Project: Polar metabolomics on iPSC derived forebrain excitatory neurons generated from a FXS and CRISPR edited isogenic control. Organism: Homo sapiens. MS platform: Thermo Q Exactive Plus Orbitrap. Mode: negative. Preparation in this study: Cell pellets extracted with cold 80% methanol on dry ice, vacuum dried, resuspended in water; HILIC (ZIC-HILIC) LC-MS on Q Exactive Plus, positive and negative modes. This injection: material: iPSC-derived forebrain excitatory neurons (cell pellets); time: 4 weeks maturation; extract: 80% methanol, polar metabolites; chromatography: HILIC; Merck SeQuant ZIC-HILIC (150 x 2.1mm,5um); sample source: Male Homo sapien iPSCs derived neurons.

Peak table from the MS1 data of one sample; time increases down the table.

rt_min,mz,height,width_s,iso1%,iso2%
10.22,174.066,1.2e5,29,-,-
10.22,178.883,1.1e5,66,-,-
10.22,212.094,1.1e5,29,-,-
10.22,205.073,9.4e4,26,-,-
10.22,96.971,9.4e4,17,-,-
10.22,159.030,8.8e4,26,-,-
10.22,170.046,7.9e4,25,-,-
10.22,203.057,7.8e4,25,-,-
10.22,143.035,7.6e4,25,-,-
10.22,149.035,6.4e4,25,-,-
10.22,212.057,6.4e4,16,-,-
10.22,197.894,5.7e4,50,-,-
10.22,117.045,5.6e4,28,-,-
10.22,172.070,5.3e4,22,-,-
10.22,197.083,4.8e4,16,-,-
10.22,160.070,3.9e4,16,-,-
10.22,72.008,3.9e4,13,-,-
10.22,264.100,3.9e4,28,-,-
10.22,266.116,3.5e4,47,-,-
10.22,174.030,3.3e4,6,-,-
10.22,141.020,3.2e4,7,-,-
10.22,163.050,3.2e4,9,-,-
10.22,240.089,6.5e4,15,-,-
10.22,224.094,5.7e4,16,-,-
10.22,222.078,4.2e4,11,-,-
10.22,272.089,3.8e4,12,-,-
10.24,396.054,1.6e5,9,12,6
10.24,94.003,1.2e5,22,-,-
10.24,104.024,6.8e4,6,-,-
10.24,265.148,6.6e4,48,-,-
10.24,180.077,6.3e4,19,-,-
10.24,158.054,6.0e4,25,-,-
10.24,218.068,6.0e4,26,-,-
10.24,76.003,5.8e4,20,-,-
10.24,190.062,5.3e4,22,-,-
10.24,409.146,5.0e4,42,-,-
10.24,462.060,4.8e4,10,16,-
10.24,119.035,4.6e4,9,-,-
10.24,94.037,4.3e4,39,-,-
10.24,189.051,3.9e4,15,-,-
10.24,220.084,3.8e4,8,-,-
10.24,317.099,3.3e4,12,-,-
10.24,306.077,3.1e4,13,-,-
10.24,297.153,6.1e4,43,-,-
10.26,339.200,9.2e4,45,-,-
10.26,454.839,4.2e4,56,-,-
10.26,115.050,3.1e4,13,-,-
10.29,117.020,1.4e5,9,-,-
10.31,259.023,1.3e5,12,-,-
10.31,434.865,9.5e4,61,-,-
10.31,314.881,7.2e4,20,-,-
10.31,122.975,5.2e4,56,-,-
10.31,338.989,4.6e4,10,-,-
10.31,165.041,4.2e4,9,-,-
10.34,241.012,1.4e5,10,5,-
10.34,141.030,3.3e4,10,-,-
10.36,225.089,1.4e5,26,13,-
10.36,162.030,7.2e4,26,-,-
10.36,98.035,6.7e4,22,-,-
10.36,123.030,5.1e4,22,-,-
10.36,149.054,4.9e4,35,-,-
10.36,119.035,4.5e4,9,-,-
10.36,156.066,3.5e4,15,-,-
10.36,153.066,3.4e4,9,-,-
10.36,192.066,3.1e4,9,-,-
10.39,119.024,2.3e5,28,-,-
10.39,90.970,2.2e5,55,-,-
10.39,96.008,1.8e5,10,-,-
10.39,190.073,1.7e5,36,-,-
10.39,161.082,1.2e5,23,-,-
10.39,156.056,1.2e5,26,-,-
10.39,152.046,1.1e5,26,-,-
10.39,139.050,9.6e4,38,-,-
10.39,241.084,8.5e4,18,-,-
10.39,191.093,8.4e4,26,-,-
10.39,151.062,6.8e4,26,-,-
10.39,303.065,6.7e4,10,-,-
10.39,94.040,6.7e4,9,-,-
10.39,137.046,6.1e4,25,-,-
10.39,303.069,5.4e4,6,-,-
10.39,155.045,5.2e4,16,-,-
10.39,178.073,4.7e4,18,-,-
10.39,197.083,4.5e4,7,-,-
10.39,108.032,4.5e4,34,-,-
10.39,189.041,4.3e4,18,-,-
10.39,126.030,4.0e4,10,-,-
10.39,545.103,3.9e4,7,18,-
10.39,215.057,3.8e4,19,-,-
10.39,253.121,3.3e4,7,-,-
10.39,187.098,3.2e4,9,-,-
10.39,615.260,6.6e4,13,-,-
10.41,443.017,1.3e5,12,13,-
10.41,425.081,7.3e4,12,-,-
10.41,103.002,4.0e4,12,-,-
10.42,423.043,8.5e4,12,11,-
10.42,226.035,4.4e4,10,-,-
10.42,521.021,4.4e4,13,-,-
10.42,643.291,4.0e4,18,46,-
10.44,146.045,1.4e5,15,-,-
10.44,461.028,7.3e4,13,-,-
10.46,325.066,6.2e4,12,14,-
10.46,151.038,4.4e4,23,-,-
10.46,200.173,4.0e4,16,-,-
10.46,422.070,4.0e4,16,-,-
10.46,104.034,3.3e4,6,-,-
10.46,130.032,3.2e4,6,-,-
10.46,629.276,5.7e4,17,-,-
10.48,232.979,4.4e4,13,-,-
10.49,489.077,7.1e4,11,-,-
10.51,96.971,5.0e4,10,-,-
10.51,330.871,4.3e4,64,-,-
10.51,252.952,3.8e4,5,-,-
10.53,146.035,2.3e5,19,-,-
10.53,216.089,2.3e5,15,-,-
10.53,116.024,2.1e5,13,-,-
10.53,117.019,2.1e5,6,-,-
10.53,173.082,2.1e5,22,-,-
10.53,214.073,2.1e5,13,-,-
10.53,196.062,1.8e5,13,-,-
10.53,213.089,1.7e5,22,-,-
10.53,185.082,1.6e5,20,-,-
10.53,228.089,1.6e5,7,-,-
10.53,135.055,1.5e5,20,-,-
10.53,134.071,1.5e5,13,-,-
10.53,108.038,1.5e5,13,-,-
10.53,94.003,1.5e5,13,-,-
10.53,150.030,1.5e5,13,-,-
10.53,166.061,1.5e5,13,-,-
10.53,200.094,1.4e5,20,-,-
10.53,119.060,1.4e5,20,-,-
10.53,155.035,1.4e5,13,-,-
10.53,174.078,1.3e5,13,-,-
10.53,211.073,1.3e5,19,-,-
10.53,178.061,1.2e5,7,-,-
10.53,199.062,1.2e5,18,-,-
10.53,133.059,1.2e5,56,-,-
10.53,89.013,1.2e5,13,-,-
10.53,142.040,1.2e5,18,-,-
10.53,200.057,1.2e5,13,-,-
10.53,191.057,1.1e5,22,-,-
10.53,158.071,1.1e5,20,-,-
10.53,140.045,1.1e5,13,-,-
10.53,165.077,1.1e5,7,-,-
10.53,172.051,1.0e5,19,-,-
10.53,132.019,1.0e5,19,-,-
10.53,199.073,1.0e5,13,-,-
10.53,237.089,1.0e5,7,-,-
10.53,176.046,1.0e5,20,-,-
10.53,182.046,9.4e4,18,-,-
10.53,217.073,9.3e4,7,-,-
10.53,230.104,9.2e4,4,-,-
10.53,148.062,8.8e4,20,-,-
10.53,203.057,8.8e4,20,-,-
10.53,229.084,8.8e4,7,-,-
10.53,135.019,8.7e4,13,-,-
10.53,209.030,7.9e4,15,-,-
10.53,76.003,7.2e4,4,-,-
10.53,223.073,6.5e4,4,-,-
10.53,149.054,6.4e4,10,-,-
10.53,244.084,6.0e4,7,-,-
10.53,230.068,5.8e4,4,-,-
10.53,147.055,5.8e4,38,-,-
10.53,267.100,5.7e4,4,-,-
10.53,231.100,5.5e4,4,-,-
10.53,239.068,5.5e4,4,-,-
10.53,227.105,5.3e4,7,-,-
10.53,165.040,5.3e4,80,-,-
10.53,238.084,4.9e4,4,-,-
10.53,215.068,4.7e4,13,-,-
10.53,95.060,4.7e4,19,-,-
10.53,167.057,4.7e4,53,-,-
10.53,250.085,4.7e4,4,-,-
10.53,281.116,4.6e4,6,-,-
10.53,153.030,4.4e4,7,-,-
10.53,227.068,4.3e4,5,-,-
10.53,249.089,4.2e4,9,-,-
10.53,115.014,4.1e4,10,-,-
10.53,229.073,4.0e4,9,-,-
10.53,257.079,3.9e4,15,-,-
10.53,231.088,3.8e4,9,-,-
10.53,226.109,3.8e4,6,-,-
10.53,226.084,3.7e4,7,-,-
10.53,256.084,3.6e4,6,-,-
10.53,270.111,3.5e4,4,-,-
10.53,132.029,3.5e4,12,-,-
10.53,234.099,3.5e4,4,-,-
10.53,106.048,3.4e4,10,-,-
10.53,224.057,3.2e4,9,-,-
10.53,296.127,3.1e4,4,-,-
10.54,440.133,4.1e4,12,24,-
10.56,212.057,6.0e4,18,-,-
10.56,192.077,5.1e4,9,-,-
10.56,356.862,4.2e4,60,-,-
10.56,220.084,4.1e4,4,-,-
10.56,192.066,3.6e4,10,-,-
10.56,259.013,3.4e4,22,-,-
10.58,149.008,1.4e5,15,-,-
10.61,271.057,1.2e5,10,13,-
10.61,137.939,3.5e4,9,-,-
10.61,289.068,2.3e5,11,12,-
10.63,216.916,4.3e4,25,-,-
10.63,112.050,3.9e4,29,-,-
10.63,456.847,3.7e4,50,-,-
10.65,100.003,3.7e4,6,-,-
10.65,103.039,3.4e4,20,-,-
10.68,336.888,1.3e5,60,-,-
10.68,74.992,9.1e4,39,-,-
10.68,234.913,4.2e4,30,-,-
10.68,141.066,3.5e4,19,-,-
10.68,338.067,4.6e4,10,-,-
10.70,434.852,5.1e4,60,-,-
10.70,150.970,4.7e4,10,-,-
10.73,322.078,9.7e4,11,-,-
10.75,117.019,1.2e5,7,-,-
10.75,149.054,3.8e4,7,-,-
10.75,187.073,3.8e4,7,-,-
10.75,153.030,3.5e4,12,-,-
10.75,122.071,3.5e4,13,-,-
10.75,192.066,3.1e4,18,-,-
10.75,123.030,3.1e4,7,-,-
10.78,332.969,1.0e5,19,-,-
10.78,103.998,5.1e4,92,-,-
10.78,450.829,3.8e4,53,-,-
10.78,90.932,3.6e4,25,-,-
10.78,160.070,3.1e4,12,-,-
10.80,352.968,5.7e4,16,-,-
10.80,252.924,4.4e4,26,-,-
10.80,510.990,3.1e4,12,-,-
10.85,166.974,1.9e5,13,-,-
10.85,186.964,4.6e4,12,-,-
10.85,236.980,3.6e4,18,-,-
10.90,228.921,7.9e4,12,-,-
10.90,115.050,3.7e4,74,-,-
10.92,117.020,9.7e4,7,-,-
10.92,200.986,5.3e4,15,-,-
10.92,123.030,4.7e4,23,-,-
10.92,153.030,4.1e4,31,-,-
10.92,176.065,3.4e4,10,-,-
10.92,149.082,3.2e4,7,-,-
10.95,305.069,1.5e5,10,34,-
10.95,158.054,5.4e4,31,-,-
10.95,219.088,4.3e4,18,-,-
10.95,633.128,4.1e4,10,23,-
10.95,227.068,3.6e4,11,-,-
10.95,264.943,3.6e4,13,-,-
10.95,667.066,6.5e4,12,44,53
10.97,207.088,4.7e4,19,-,-
10.97,119.043,4.5e4,26,-,-
10.97,144.019,4.2e4,6,-,-
10.97,197.057,4.1e4,20,-,-
10.97,151.039,3.4e4,25,-,-
11.00,117.020,1.2e5,4,-,-
11.00,205.073,1.1e5,32,-,-
11.00,237.089,9.5e4,11,-,-
11.00,247.057,8.9e4,11,-,-
11.00,155.035,8.3e4,19,-,-
11.00,132.039,6.7e4,19,-,-
11.00,170.046,6.4e4,31,-,-
11.00,212.057,6.3e4,29,-,-
11.00,261.073,6.1e4,11,-,-
11.00,172.070,5.3e4,32,-,-
11.00,190.061,5.1e4,19,-,-
11.00,180.077,4.8e4,12,-,-
11.00,117.045,4.8e4,34,-,-
11.00,201.089,4.8e4,16,-,-
11.00,215.068,4.5e4,7,-,-
11.00,146.046,4.4e4,10,-,-
11.00,195.067,4.3e4,15,-,-
11.00,108.032,4.1e4,9,-,-
11.00,294.111,4.1e4,6,-,-
11.00,271.095,3.9e4,4,-,-
11.00,218.104,3.8e4,34,-,-
11.00,285.111,3.6e4,4,-,-
11.00,231.089,3.5e4,16,-,-
11.00,215.057,3.4e4,16,-,-
11.00,208.062,3.3e4,6,-,-
11.00,141.020,3.2e4,7,-,-
11.00,186.041,3.2e4,7,-,-
11.00,216.052,3.2e4,12,-,-
11.02,160.070,3.7e4,25,-,-
11.02,229.046,4.6e4,12,-,-
11.04,352.959,1.3e5,13,5,3
11.04,236.893,5.2e4,11,-,-
11.07,216.919,1.8e5,15,-,-
11.07,97.958,9.7e4,10,-,-
11.07,79.956,7.1e4,16,-,-
11.07,336.878,7.0e4,18,-,-
11.07,149.054,4.9e4,31,-,-
11.07,196.932,3.6e4,9,-,-
11.07,140.965,3.2e4,10,-,-
11.09,196.923,1.4e5,9,-,-
11.09,254.904,1.0e5,12,-,-
11.09,98.963,1.0e5,13,-,-
11.09,118.941,9.5e4,15,-,-
11.09,314.895,5.5e4,16,-,-
11.09,336.868,3.8e4,12,-,-
11.09,100.003,3.6e4,23,-,-
11.09,218.905,3.1e4,10,-,-
11.12,117.020,1.2e5,7,-,-
11.12,118.003,6.0e4,29,-,-
11.12,147.055,5.2e4,32,-,-
11.12,144.066,3.6e4,19,-,-
11.14,94.003,1.4e5,31,-,-
11.14,252.915,5.3e4,15,-,-
11.14,76.003,5.2e4,12,-,-
11.14,115.002,4.9e4,41,-,-
11.14,482.962,4.1e4,22,13,-
11.14,84.019,3.9e4,16,-,-
11.14,232.884,3.1e4,10,-,-
11.14,141.030,3.1e4,7,-,-
11.14,126.030,3.1e4,12,-,-
11.19,173.008,2.0e5,13,-,-
11.19,129.018,1.5e5,15,-,-
11.19,74.992,1.2e5,19,-,-
11.19,71.012,3.1e4,12,-,-
11.22,151.039,3.4e4,29,-,-
11.24,100.003,3.4e4,16,-,-
11.29,228.089,1.6e5,3,-,-
11.29,117.019,1.6e5,10,-,-
11.29,123.019,1.5e5,32,-,-
11.29,226.073,9.9e4,3,-,-
11.29,230.104,9.5e4,3,2,-
11.29,255.100,9.5e4,3,-,-
11.29,164.082,8.9e4,31,-,-
11.29,243.100,8.6e4,3,-,-
11.29,242.105,8.4e4,3,-,-
11.29,172.051,8.2e4,31,-,-
11.29,176.057,8.0e4,19,-,-
11.29,229.084,7.6e4,3,-,-
11.29,177.041,7.2e4,31,-,-
11.29,223.073,7.2e4,3,-,-
11.29,189.041,6.6e4,18,-,-
11.29,232.084,6.6e4,7,-,-
11.29,197.083,6.4e4,7,-,-
11.29,230.068,6.2e4,3,-,-
11.29,181.051,5.3e4,18,-,-
11.29,187.073,5.2e4,31,-,-
11.29,219.088,5.2e4,10,-,-
11.29,227.105,5.0e4,7,-,-
11.29,246.100,4.9e4,3,-,-
11.29,164.065,4.5e4,10,-,-
11.29,141.020,4.0e4,10,-,-
11.29,242.068,3.9e4,4,-,-
11.29,238.084,3.7e4,4,-,-
11.29,259.095,3.6e4,4,-,-
11.29,235.074,3.5e4,6,-,-
11.29,231.089,3.4e4,9,-,-
11.29,195.067,3.3e4,12,-,-
11.29,271.095,3.1e4,7,-,-
11.29,268.095,3.1e4,7,-,-
11.31,157.013,5.0e4,12,-,-
11.31,205.035,3.3e4,16,-,-
11.34,175.024,1.5e5,13,-,-
11.34,200.173,3.4e4,35,-,-
11.34,211.097,3.2e4,54,-,-
11.36,117.019,1.5e5,6,-,-
11.36,135.030,1.2e5,32,-,-
11.36,200.057,1.1e5,32,-,-
11.36,336.888,9.1e4,50,-,-
11.36,104.024,7.3e4,31,-,-
11.36,137.046,7.0e4,13,-,-
11.36,180.077,6.4e4,6,-,-
11.36,98.035,6.0e4,31,-,-
11.36,79.029,5.8e4,10,-,-
11.36,123.038,4.6e4,4,-,-
11.36,119.035,4.5e4,10,-,-
11.36,412.870,4.1e4,25,9,-
11.36,338.989,3.9e4,19,-,-
11.36,94.037,3.9e4,141,-,-
11.36,254.105,3.5e4,4,-,-
11.36,292.924,3.5e4,24,-,-
11.36,141.066,3.2e4,10,-,-
11.36,126.030,3.2e4,7,-,-
11.39,151.075,4.0e4,102,-,-
11.39,156.066,3.1e4,48,-,-
11.41,234.914,6.4e4,61,-,-
11.41,354.061,3.9e4,10,-,-
11.41,330.871,3.4e4,41,-,-
11.41,356.862,3.4e4,30,-,-
11.48,74.023,1.5e5,29,-,-
11.48,434.865,4.5e4,35,-,-
11.48,144.066,3.1e4,13,-,-
11.51,117.055,3.8e4,42,-,-
11.51,103.039,3.5e4,48,-,-
11.51,94.971,3.3e4,13,-,-
11.56,94.040,4.3e4,4,-,-
11.56,232.893,3.7e4,45,-,-
11.63,94.003,1.6e5,4,-,-
11.63,117.020,1.6e5,6,-,-
11.63,154.965,1.2e5,16,-,-
11.63,155.035,1.0e5,6,-,-
11.63,146.054,8.9e4,22,-,-
11.63,176.046,8.2e4,19,-,-
11.63,76.003,8.1e4,4,-,-
11.63,211.073,7.9e4,10,-,-
11.63,151.062,7.8e4,6,-,-
11.63,132.019,7.6e4,23,-,-
11.63,98.035,7.5e4,6,-,-
11.63,252.924,7.0e4,54,-,-
11.63,203.057,6.6e4,25,-,-
